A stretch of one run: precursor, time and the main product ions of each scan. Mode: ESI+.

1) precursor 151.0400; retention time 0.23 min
# Ion m/z  INTENSITY
56.965  8
68.982  5
73.029  4
82.014  9
84.960  6
86.993  9
92.950  5
98.975  5
99.003  13
100.024  53
101.025  8
105.003  28
107.087  4
107.960  11
110.014  6
116.986  5
118.035  19
119.018  9
122.019  43
123.015  6
124.015  5
128.021  100
129.020  18
130.017  6
132.004  10
137.030  4
146.030  17
146.996  6

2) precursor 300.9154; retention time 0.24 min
# Ion m/z  INTENSITY
58.066  6
84.960  20
102.091  29
123.118  12
140.145  16
145.050  25
162.076  29
172.959  8
202.108  100
232.931  13
236.923  5
237.911  12
250.940  6
252.946  5
260.936  11
278.900  4
278.946  12
296.954  5

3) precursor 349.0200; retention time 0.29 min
# Ion m/z  INTENSITY
112.100  22
140.997  4
159.007  14
161.971  11
163.987  4
169.029  11
187.004  13
189.019  6
190.054  10
199.050  22
201.046  4
207.975  20
215.036  12
217.031  4
219.029  4
232.002  8
233.009  4
233.043  92
234.049  8
235.038  28
243.041  4
246.018  8
259.022  18
261.038  39
263.037  12
305.027  53
306.029  13
307.028  18
349.018  100

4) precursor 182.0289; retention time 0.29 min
# Ion m/z  INTENSITY
58.961  7
72.937  9
90.948  6
113.964  71
116.966  13
130.982  18
131.974  33
141.959  13
144.997  12
156.997  7
159.013  100
159.969  20
160.014  10

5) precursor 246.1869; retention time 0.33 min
# Ion m/z  INTENSITY
86.097  10
102.092  17
106.068  10
124.088  5
146.099  19
174.955  6
177.009  5
189.010  5
192.964  65
193.966  11
194.964  5
201.010  10
204.967  11
208.962  17
219.020  11
222.975  100
223.978  16
224.975  14
228.123  23
230.138  38
246.190  35

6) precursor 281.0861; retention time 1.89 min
# Ion m/z  INTENSITY
92.049  26
93.053  9
108.044  42
109.048  16
122.071  7
124.087  85
125.091  35
156.011  29
157.015  29
158.007  43
204.044  66
205.047  66
206.039  100
207.043  9
213.113  8
214.117  9
281.086  78

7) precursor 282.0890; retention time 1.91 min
# Ion m/z  INTENSITY
68.050  4
92.049  14
108.044  29
109.048  9
122.071  5
124.087  64
125.091  20
157.015  6
158.007  47
159.010  8
204.044  7
205.047  11
206.039  100
207.043  23
213.113  7
282.089  42

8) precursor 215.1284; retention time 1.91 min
# Ion m/z  INTENSITY
111.045  1
126.093  2
155.072  1
173.083  1
192.951  1
193.948  2
198.114  3
213.114  4
215.129  100

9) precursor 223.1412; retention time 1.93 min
# Ion m/z  INTENSITY
113.965  3
119.050  1
131.976  1
132.960  1
137.965  1
141.960  3
153.961  1
155.975  11
156.984  3
159.971  4
174.995  1
176.981  15
177.008  2
177.957  6
177.982  1
194.994  3
199.997  16
200.973  10
223.142  100

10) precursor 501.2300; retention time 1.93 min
# Ion m/z  INTENSITY
223.141  100
224.145  12
301.072  44
302.075  13
361.279  5

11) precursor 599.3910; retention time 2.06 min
# Ion m/z  INTENSITY
102.091  100
123.118  28
128.108  8
145.929  9
184.172  10
202.110  7
204.896  7
216.126  31
367.687  9
379.704  7
385.275  8
538.878  8

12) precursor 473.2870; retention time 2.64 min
# Ion m/z  INTENSITY
107.087  9
116.108  13
123.118  13
125.096  61
147.870  9
202.110  38
213.895  8
294.918  8
305.906  11
326.202  10
333.170  9
373.200  52
457.019  8
473.285  100

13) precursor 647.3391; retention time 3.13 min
# Ion m/z  INTENSITY
81.071  5
115.040  5
123.118  18
159.066  11
184.074  100
202.109  7
216.123  49
217.129  5
260.116  6
433.222  4

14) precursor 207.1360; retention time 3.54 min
# Ion m/z  INTENSITY
84.960  100
102.970  23
120.981  11
125.986  18
143.997  50
162.007  5
207.135  5

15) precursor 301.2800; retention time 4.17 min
# Ion m/z  INTENSITY
237.911  9
240.232  100
241.235  16

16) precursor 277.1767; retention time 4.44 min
# Ion m/z  INTENSITY
55.935  10
124.087  5
149.024  4
169.933  10
183.912  12
201.923  12
203.938  7
204.044  9
213.923  100
214.922  8
231.933  27
236.938  20
277.177  24

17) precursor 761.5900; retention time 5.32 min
# Ion m/z  INTENSITY
86.096  11
125.000  5
184.073  100
185.077  11

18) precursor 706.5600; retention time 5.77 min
# Ion m/z  INTENSITY
86.096  12
125.000  5
184.073  100
185.077  19
186.078  10

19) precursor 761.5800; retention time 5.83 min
# Ion m/z  INTENSITY
86.096  11
125.000  5
184.073  100
185.077  14
186.078  6

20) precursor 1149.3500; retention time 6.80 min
# Ion m/z  INTENSITY
86.096  20
146.982  19
184.073  100
185.077  6

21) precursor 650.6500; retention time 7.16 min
# Ion m/z  INTENSITY
252.268  9
264.268  100
265.272  20
282.278  12

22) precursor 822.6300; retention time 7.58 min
# Ion m/z  INTENSITY
86.096  16
125.000  5
146.982  5
184.073  100
185.077  10

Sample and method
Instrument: Q Exactive
This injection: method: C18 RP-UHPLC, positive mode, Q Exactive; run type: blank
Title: ONR HumanStudy
Keywords: Sleep
